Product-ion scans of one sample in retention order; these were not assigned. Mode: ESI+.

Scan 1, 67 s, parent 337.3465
115.109 (6), 143.100 (26), 189.027 (70), 190.079 (6), 203.178 (4), 205.105 (100), 206.102 (19), 221.061 (16), 231.055 (22), 232.043 (4), 249.054 (28), 250.049 (4), 267.041 (82), 268.042 (11)

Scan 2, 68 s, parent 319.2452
187.038 (4), 205.029 (5), 217.014 (5), 231.024 (30), 232.041 (3), 233.077 (6), 249.028 (9), 257.215 (6), 265.071 (6), 267.046 (16), 283.083 (72), 284.067 (16), 301.101 (100), 302.114 (15)

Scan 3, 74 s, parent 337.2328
115.104 (6), 143.064 (32), 144.093 (4), 189.044 (77), 190.064 (8), 205.080 (100), 206.082 (15), 221.093 (15), 231.053 (34), 232.085 (6), 249.052 (28), 250.025 (7), 267.039 (69), 268.102 (11)

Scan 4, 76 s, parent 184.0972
128.074 (25), 139.075 (6), 140.077 (26), 142.067 (100), 166.082 (7)

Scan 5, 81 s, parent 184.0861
124.147 (5), 128.087 (23), 139.056 (3), 140.095 (16), 142.097 (100), 164.048 (3), 166.113 (4)

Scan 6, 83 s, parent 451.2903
253.993 (4), 257.038 (6), 300.039 (5), 345.024 (10), 362.986 (11), 363.942 (4), 380.993 (5), 387.078 (16), 388.055 (19), 389.047 (62), 405.989 (99), 407.019 (100), 408.046 (21), 408.979 (19)

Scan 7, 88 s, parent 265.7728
110.151 (57), 121.116 (11), 135.177 (12), 143.038 (47), 189.006 (100), 189.975 (13), 205.081 (76), 219.976 (28), 234.014 (13), 237.158 (16), 247.050 (39), 247.221 (21), 248.069 (19), 248.924 (31)

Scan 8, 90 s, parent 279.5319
147.091 (100), 163.074 (28), 180.108 (38), 200.999 (37), 203.093 (24), 204.116 (24), 219.052 (99), 220.027 (28), 245.213 (54), 252.028 (37), 259.777 (29), 261.100 (36), 262.044 (25), 263.027 (35)

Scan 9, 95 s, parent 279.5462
147.118 (38), 149.016 (21), 159.126 (21), 163.115 (21), 177.146 (29), 201.003 (32), 209.150 (21), 218.978 (100), 219.119 (28), 233.051 (27), 243.077 (25), 261.214 (29), 262.209 (39), 263.184 (53)

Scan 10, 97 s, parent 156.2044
109.129 (100), 110.145 (17), 114.085 (24), 124.099 (19), 126.897 (9), 137.095 (37), 138.053 (5), 141.990 (5)

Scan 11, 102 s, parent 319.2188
205.087 (4), 211.062 (18), 215.174 (4), 231.032 (16), 247.085 (4), 248.988 (10), 257.127 (10), 265.055 (14), 267.033 (12), 283.091 (48), 284.076 (7), 300.101 (5), 301.091 (100), 302.066 (17)

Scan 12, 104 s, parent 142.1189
114.116 (39), 115.147 (9), 116.928 (16), 123.071 (59), 123.870 (8), 124.109 (100), 125.118 (38), 131.897 (17)

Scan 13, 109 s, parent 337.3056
143.076 (26), 189.051 (69), 190.040 (9), 203.153 (4), 205.072 (100), 206.095 (17), 221.027 (13), 231.047 (26), 232.065 (4), 249.048 (26), 250.093 (4), 267.038 (78), 268.016 (10), 319.140 (5)

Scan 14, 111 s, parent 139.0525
111.109 (100), 112.052 (13), 119.020 (48), 120.019 (28)

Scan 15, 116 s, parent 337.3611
115.116 (4), 143.058 (30), 189.034 (80), 190.059 (12), 205.098 (100), 206.103 (17), 221.059 (16), 231.038 (26), 249.039 (36), 250.075 (4), 267.048 (91), 268.037 (13), 319.176 (4), 320.063 (3)

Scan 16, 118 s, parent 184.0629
124.089 (6), 128.079 (29), 140.100 (11), 142.102 (100), 159.940 (4), 166.043 (5)

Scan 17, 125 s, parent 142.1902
113.955 (29), 124.144 (28), 125.209 (100), 125.863 (59)

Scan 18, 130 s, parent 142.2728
112.990 (31), 113.183 (26), 123.959 (23), 125.009 (100)

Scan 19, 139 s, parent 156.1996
109.061 (100), 113.917 (6), 129.147 (67), 130.017 (19), 137.897 (73), 139.021 (33)

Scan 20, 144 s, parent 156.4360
109.136 (80), 114.085 (100), 128.108 (31), 137.114 (33), 138.086 (89), 139.084 (97), 140.080 (15)

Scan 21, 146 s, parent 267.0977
115.114 (5), 143.039 (31), 165.116 (3), 189.046 (100), 190.051 (12), 205.054 (73), 206.104 (11), 220.042 (4), 221.010 (16), 230.983 (4), 247.248 (7), 247.998 (7), 249.046 (31), 250.039 (6)

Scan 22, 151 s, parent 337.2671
115.142 (4), 143.108 (20), 189.011 (62), 190.063 (11), 203.094 (5), 205.071 (100), 206.099 (18), 221.077 (13), 231.044 (23), 232.024 (4), 249.053 (24), 250.043 (4), 267.039 (72), 268.040 (14)

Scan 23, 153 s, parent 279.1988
149.045 (27), 162.084 (20), 180.015 (39), 181.084 (34), 191.077 (19), 219.128 (100), 220.183 (31), 235.242 (20), 243.033 (42), 245.168 (33), 261.013 (21), 261.211 (27), 263.259 (24), 276.844 (20)

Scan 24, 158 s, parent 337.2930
115.061 (5), 143.051 (25), 189.048 (70), 190.013 (10), 203.105 (5), 205.084 (100), 206.085 (19), 221.089 (14), 231.084 (24), 232.034 (5), 249.052 (29), 250.052 (6), 267.035 (80), 268.046 (9)

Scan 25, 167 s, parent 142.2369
112.164 (6), 114.041 (100), 124.094 (23), 125.052 (13)

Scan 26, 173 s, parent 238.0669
118.097 (13), 149.074 (5), 153.940 (4), 178.868 (6), 182.797 (4), 191.983 (13), 195.110 (10), 195.992 (5), 206.079 (100), 207.004 (11), 207.934 (4), 213.892 (12), 218.987 (9), 220.111 (9)

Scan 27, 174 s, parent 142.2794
114.980 (7), 124.958 (22), 125.958 (18), 137.022 (100)

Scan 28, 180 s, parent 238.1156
118.109 (17), 161.100 (5), 177.042 (6), 191.009 (10), 191.990 (6), 193.072 (6), 203.139 (6), 206.032 (100), 207.057 (8), 209.145 (5), 218.211 (6), 219.017 (21), 220.095 (12), 220.968 (6)

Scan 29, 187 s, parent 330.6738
169.081 (23), 267.121 (16), 268.081 (4), 283.110 (5), 285.072 (23), 286.014 (7), 311.079 (4), 313.102 (100), 314.063 (12)

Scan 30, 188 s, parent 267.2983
133.177 (5), 143.043 (33), 188.988 (100), 189.975 (4), 205.061 (85), 208.121 (6), 221.088 (11), 231.069 (6), 248.093 (18), 249.048 (47), 250.119 (7), 251.163 (4), 253.899 (5), 259.961 (4)

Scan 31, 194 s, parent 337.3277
143.066 (22), 144.038 (3), 189.056 (63), 190.035 (7), 205.111 (100), 206.095 (11), 221.064 (15), 231.049 (25), 232.059 (3), 249.037 (34), 267.053 (83), 268.103 (8), 322.134 (11)

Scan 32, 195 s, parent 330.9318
169.120 (9), 225.033 (3), 226.085 (3), 239.036 (3), 267.073 (9), 268.080 (4), 283.119 (4), 285.057 (18), 286.048 (5), 311.040 (7), 313.113 (100), 314.086 (23)

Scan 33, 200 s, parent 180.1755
123.147 (4), 149.147 (4), 152.169 (79), 153.097 (5), 160.086 (100), 161.092 (8), 161.929 (3), 162.102 (4), 162.979 (7)

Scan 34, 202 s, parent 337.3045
115.073 (7), 143.065 (38), 189.037 (89), 190.059 (13), 205.091 (100), 206.072 (16), 221.057 (15), 231.049 (30), 249.033 (32), 250.060 (8), 267.051 (96), 268.018 (13), 305.081 (9), 319.137 (7)

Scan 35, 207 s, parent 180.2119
112.153 (21), 117.892 (6), 123.028 (5), 132.960 (11), 134.053 (3), 152.056 (83), 153.177 (10), 160.063 (100), 161.052 (11), 162.093 (86), 165.084 (4), 166.991 (4)

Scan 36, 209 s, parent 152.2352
108.203 (100), 117.209 (83), 120.146 (23), 129.698 (3), 134.803 (74), 135.082 (62)

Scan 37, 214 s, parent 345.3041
169.075 (12), 313.073 (100), 314.074 (20), 327.136 (3)

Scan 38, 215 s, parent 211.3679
109.136 (18), 116.053 (8), 131.988 (12), 147.111 (14), 165.094 (12), 166.117 (14), 170.166 (60), 175.162 (100), 181.990 (21), 183.074 (45), 193.079 (64), 193.933 (11), 201.022 (44), 208.843 (13)

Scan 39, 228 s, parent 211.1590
109.991 (37), 137.098 (34), 150.035 (59), 155.144 (44), 161.959 (38), 167.060 (27), 170.142 (82), 173.158 (46), 175.091 (46), 179.113 (45), 183.132 (92), 191.117 (100), 192.092 (39), 193.032 (48)

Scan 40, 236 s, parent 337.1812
115.060 (5), 143.062 (31), 189.042 (75), 193.084 (3), 205.086 (100), 206.096 (13), 221.076 (13), 222.072 (4), 231.059 (24), 249.070 (33), 250.166 (4), 267.035 (94), 268.063 (8), 319.054 (4)

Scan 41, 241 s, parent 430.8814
184.079 (14), 216.055 (27), 310.171 (13), 367.106 (8), 367.994 (22), 369.029 (100), 372.069 (22), 394.111 (8), 411.169 (13), 412.251 (36), 413.085 (17), 414.124 (12), 414.334 (10), 415.215 (85)

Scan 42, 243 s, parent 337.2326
143.068 (29), 189.027 (71), 190.051 (6), 205.079 (100), 206.115 (10), 221.060 (17), 231.021 (28), 232.060 (4), 249.060 (28), 267.027 (72), 268.006 (6), 318.052 (4), 319.111 (5), 320.124 (4)

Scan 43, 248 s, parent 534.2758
183.118 (6), 211.121 (10), 213.111 (56), 214.163 (6), 326.153 (100), 327.138 (18), 372.049 (4), 391.096 (4), 419.136 (17), 515.081 (3), 516.106 (6)

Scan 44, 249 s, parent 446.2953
222.175 (100), 223.172 (16), 331.882 (3), 400.420 (3), 401.230 (3), 409.268 (5), 410.281 (5), 426.265 (3), 427.185 (4), 428.283 (16), 429.256 (10), 444.283 (6)

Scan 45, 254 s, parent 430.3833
300.068 (5), 394.252 (6), 398.293 (4), 412.307 (100), 413.305 (34), 414.299 (6), 428.276 (15)

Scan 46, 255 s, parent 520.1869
415.185 (4), 502.146 (42), 503.196 (100), 504.193 (23)

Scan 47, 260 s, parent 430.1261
156.178 (4), 215.957 (5), 341.995 (4), 386.267 (11), 398.197 (7), 403.136 (4), 408.261 (4), 410.267 (9), 411.226 (8), 412.262 (45), 413.249 (13), 414.289 (7), 415.964 (4), 428.290 (100)

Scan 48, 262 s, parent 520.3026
221.088 (5), 308.062 (4), 358.052 (4), 415.217 (5), 458.112 (6), 459.204 (4), 482.980 (4), 486.165 (5), 501.060 (9), 501.309 (8), 502.125 (29), 503.212 (100), 504.188 (23), 505.328 (4)

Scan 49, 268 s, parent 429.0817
145.106 (29), 173.165 (16), 208.028 (15), 315.133 (17), 369.022 (28), 385.145 (21), 392.229 (16), 398.219 (22), 409.050 (31), 409.240 (15), 410.287 (52), 412.320 (100), 413.202 (75), 414.318 (38)

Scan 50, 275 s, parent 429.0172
236.014 (4), 384.276 (3), 392.211 (3), 394.274 (6), 398.319 (3), 409.313 (5), 410.261 (30), 411.282 (14), 412.286 (100), 413.285 (17)

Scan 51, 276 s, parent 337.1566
143.080 (31), 189.038 (69), 193.105 (5), 203.073 (5), 205.092 (100), 206.081 (8), 221.077 (15), 231.067 (20), 249.053 (31), 267.027 (84), 317.043 (10), 318.110 (6), 319.122 (7), 320.011 (5)

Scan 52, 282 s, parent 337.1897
115.098 (6), 143.047 (29), 189.042 (77), 203.121 (5), 205.085 (100), 221.086 (14), 231.093 (31), 249.077 (29), 267.074 (93), 268.077 (7), 290.070 (4), 318.108 (8), 319.147 (6), 320.016 (5)

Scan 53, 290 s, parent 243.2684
161.048 (19), 167.997 (30), 169.178 (12), 170.079 (12), 172.114 (36), 173.090 (45), 174.022 (19), 184.153 (12), 186.073 (100), 187.085 (22), 200.031 (26), 216.075 (55), 216.896 (11), 225.007 (18)

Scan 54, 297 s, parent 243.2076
168.064 (100), 169.067 (11), 170.059 (16), 186.046 (87), 187.070 (10), 188.070 (11), 212.053 (5), 215.044 (4), 223.086 (4), 224.027 (6)

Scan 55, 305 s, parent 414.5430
166.991 (15), 169.084 (19), 173.092 (21), 187.147 (18), 199.162 (17), 310.241 (16), 342.197 (37), 343.204 (100), 380.344 (20), 391.178 (15), 396.325 (86), 397.225 (19), 398.267 (63), 399.223 (39)

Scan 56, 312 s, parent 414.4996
145.162 (16), 169.165 (16), 175.170 (18), 283.044 (18), 313.106 (18), 314.003 (18), 343.288 (25), 368.175 (15), 372.040 (16), 395.251 (82), 396.265 (89), 397.229 (30), 398.256 (53), 412.280 (100)

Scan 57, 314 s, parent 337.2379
143.038 (33), 189.023 (66), 193.104 (5), 203.041 (6), 205.084 (100), 221.068 (6), 231.062 (30), 249.076 (32), 266.704 (5), 267.055 (73), 268.060 (6), 318.070 (10), 319.155 (13), 320.122 (10)

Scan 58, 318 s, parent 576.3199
380.251 (4), 396.272 (7), 398.394 (6), 414.311 (100), 415.294 (34), 416.264 (10), 557.155 (11), 558.097 (4), 574.389 (3)

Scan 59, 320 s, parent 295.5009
160.089 (26), 177.003 (15), 178.110 (22), 184.053 (15), 203.866 (21), 216.023 (19), 222.991 (16), 234.138 (25), 240.959 (20), 248.991 (15), 266.113 (39), 276.191 (28), 277.168 (100), 278.167 (40)

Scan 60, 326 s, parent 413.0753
145.085 (45), 183.115 (37), 195.105 (42), 206.137 (38), 223.140 (42), 236.175 (72), 251.163 (38), 379.232 (67), 382.234 (33), 394.245 (97), 395.221 (75), 396.201 (100), 397.244 (82), 411.359 (34)

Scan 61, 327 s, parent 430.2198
197.159 (7), 216.065 (9), 249.076 (10), 327.227 (11), 392.252 (7), 393.271 (5), 394.317 (7), 400.278 (7), 410.301 (49), 411.253 (23), 412.289 (100), 413.258 (30), 414.322 (10), 428.292 (90)

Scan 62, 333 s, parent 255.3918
123.145 (100), 124.070 (13), 154.053 (7), 197.204 (7), 203.022 (9), 227.084 (4), 237.084 (13)

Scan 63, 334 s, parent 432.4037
126.147 (14), 131.084 (14), 159.122 (15), 181.116 (18), 183.125 (17), 208.983 (15), 211.096 (34), 225.170 (19), 251.067 (100), 269.191 (66), 320.147 (21), 396.255 (28), 414.392 (43), 430.325 (17)

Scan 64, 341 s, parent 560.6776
380.359 (7), 381.337 (3), 398.326 (100), 399.297 (36), 400.334 (7)

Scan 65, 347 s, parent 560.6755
380.275 (7), 398.331 (100), 399.318 (33), 400.369 (5)

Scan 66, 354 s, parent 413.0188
384.289 (3), 394.230 (8), 395.305 (5), 396.280 (100), 397.242 (27), 411.297 (4)

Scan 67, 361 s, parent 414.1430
126.162 (9), 157.061 (9), 223.138 (7), 236.164 (6), 251.166 (18), 269.217 (11), 276.116 (6), 382.263 (11), 392.182 (7), 394.286 (24), 396.274 (100), 397.296 (37), 398.287 (8), 412.295 (33)

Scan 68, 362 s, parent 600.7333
380.307 (8), 381.329 (7), 440.332 (100), 441.319 (32), 442.374 (5), 540.313 (14), 541.324 (7), 542.358 (4), 582.321 (3)

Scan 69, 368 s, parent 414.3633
253.183 (4), 396.318 (53), 397.294 (18), 398.263 (7), 412.273 (100)

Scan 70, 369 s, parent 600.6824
380.288 (11), 381.245 (5), 398.330 (4), 440.339 (100), 441.355 (33), 442.335 (5), 540.288 (16), 541.361 (8), 542.272 (7), 582.334 (6), 583.122 (4), 584.290 (3)

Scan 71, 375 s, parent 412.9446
126.162 (4), 145.150 (6), 173.092 (8), 260.325 (4), 343.232 (7), 367.062 (4), 382.327 (4), 385.216 (4), 393.165 (9), 394.154 (9), 395.079 (12), 396.303 (100), 397.274 (12), 411.246 (7)

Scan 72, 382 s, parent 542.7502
366.321 (4), 380.292 (12), 381.370 (4), 398.429 (4), 440.338 (100), 441.348 (34), 442.307 (7)

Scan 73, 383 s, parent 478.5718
380.301 (100), 381.276 (26), 382.308 (5), 398.322 (51), 399.308 (14), 400.209 (4)

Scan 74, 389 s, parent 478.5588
380.295 (100), 381.355 (24), 382.329 (6), 398.326 (54), 399.330 (13), 459.081 (8), 459.336 (6), 460.196 (11), 461.239 (7), 462.237 (5)

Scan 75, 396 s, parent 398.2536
126.162 (19), 131.153 (8), 143.104 (11), 145.128 (12), 157.119 (26), 159.128 (20), 197.087 (12), 211.143 (8), 253.233 (39), 327.288 (43), 328.287 (8), 382.309 (19), 383.280 (31), 396.302 (100)

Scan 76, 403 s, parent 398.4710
131.098 (27), 145.074 (30), 157.057 (72), 159.037 (60), 172.991 (26), 183.073 (48), 185.188 (36), 197.129 (28), 253.156 (53), 327.302 (100), 380.290 (32), 382.307 (28), 383.365 (68), 384.319 (28)

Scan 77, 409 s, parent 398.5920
147.174 (26), 157.193 (29), 159.124 (28), 171.120 (41), 183.188 (19), 197.067 (24), 211.159 (30), 213.167 (28), 253.198 (100), 254.252 (23), 327.315 (54), 328.322 (20), 382.235 (37), 383.174 (29)

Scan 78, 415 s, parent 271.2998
120.955 (10), 175.210 (27), 183.084 (32), 185.053 (23), 229.147 (38), 251.022 (100), 252.209 (49), 254.080 (5), 255.128 (23), 255.273 (17)

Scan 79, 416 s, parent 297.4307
155.098 (8), 167.060 (3), 191.129 (6), 219.159 (10), 247.197 (4), 265.175 (12), 279.173 (100), 280.189 (14)

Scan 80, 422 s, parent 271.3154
114.053 (30), 123.053 (45), 145.185 (37), 155.022 (59), 181.084 (34), 186.235 (28), 187.174 (63), 198.991 (27), 201.093 (32), 223.198 (37), 225.240 (30), 251.067 (75), 253.036 (100), 254.124 (30)

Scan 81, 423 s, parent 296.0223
137.119 (27), 149.148 (27), 153.049 (37), 155.096 (52), 161.172 (28), 167.076 (32), 175.089 (24), 189.118 (60), 193.063 (84), 207.116 (73), 217.112 (59), 245.093 (24), 263.140 (100), 279.187 (53)

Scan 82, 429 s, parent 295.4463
125.102 (30), 135.138 (27), 137.120 (30), 149.088 (23), 153.050 (25), 155.044 (40), 161.116 (26), 167.068 (28), 179.165 (23), 189.091 (33), 193.038 (88), 207.133 (82), 217.108 (42), 263.095 (100)

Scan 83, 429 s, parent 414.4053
150.156 (100), 151.146 (15), 178.218 (6), 191.151 (6), 204.177 (78), 205.165 (22), 253.291 (10), 382.274 (58), 383.348 (21), 395.322 (8), 396.245 (83), 397.295 (39), 398.251 (19), 412.410 (8)

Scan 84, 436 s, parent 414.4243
150.181 (91), 151.134 (16), 176.082 (39), 178.201 (11), 189.189 (14), 204.154 (67), 232.174 (20), 233.158 (24), 382.275 (61), 383.156 (18), 395.233 (41), 396.241 (100), 397.094 (14), 397.285 (41)

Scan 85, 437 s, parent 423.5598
215.110 (6), 265.142 (6), 283.151 (6), 291.155 (7), 309.180 (13), 335.143 (6), 363.214 (12), 377.247 (8), 387.225 (36), 388.201 (10), 395.258 (6), 405.248 (100), 406.239 (35), 407.246 (11)

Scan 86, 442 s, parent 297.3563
121.119 (19), 125.077 (22), 135.097 (19), 153.079 (33), 155.055 (77), 163.129 (20), 167.058 (30), 177.114 (24), 191.142 (31), 209.157 (53), 219.158 (64), 247.092 (28), 265.147 (100), 266.173 (19)

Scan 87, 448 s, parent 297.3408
125.104 (24), 153.050 (24), 155.075 (50), 163.148 (17), 167.071 (32), 191.122 (37), 205.150 (23), 209.120 (44), 219.139 (38), 247.135 (21), 265.155 (92), 278.236 (100), 279.182 (77), 280.185 (24)

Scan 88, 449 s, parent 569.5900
353.205 (12), 354.106 (4), 508.118 (5), 509.263 (100), 510.274 (32), 511.272 (10), 512.158 (6), 524.147 (6), 525.309 (4), 528.148 (5), 550.200 (12), 551.208 (13), 552.236 (14), 553.080 (6)

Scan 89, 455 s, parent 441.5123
269.121 (18), 283.182 (11), 307.213 (9), 309.171 (14), 325.170 (11), 327.173 (16), 343.179 (9), 405.267 (41), 406.241 (18), 407.278 (11), 422.262 (12), 423.270 (100), 424.254 (36), 425.235 (86)

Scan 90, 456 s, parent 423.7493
197.113 (6), 237.187 (7), 251.112 (7), 309.142 (13), 335.200 (18), 377.253 (8), 386.261 (9), 387.203 (24), 388.207 (8), 389.255 (13), 404.249 (13), 405.233 (100), 406.239 (32), 407.230 (40)

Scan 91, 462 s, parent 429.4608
247.172 (83), 248.202 (22), 249.150 (15), 261.238 (34), 302.161 (17), 328.148 (79), 329.093 (23), 330.167 (15), 358.172 (26), 393.224 (15), 411.269 (100), 412.316 (76), 413.282 (20), 414.295 (34)

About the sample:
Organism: Fungi
Acquired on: amaZon X
Preparation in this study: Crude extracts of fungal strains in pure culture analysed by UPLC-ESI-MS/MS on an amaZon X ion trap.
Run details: setting: root endosphere isolate; method: UPLC-ESI-MS/MS, amaZon X; material: crude extract of pure fungal culture
Dataset: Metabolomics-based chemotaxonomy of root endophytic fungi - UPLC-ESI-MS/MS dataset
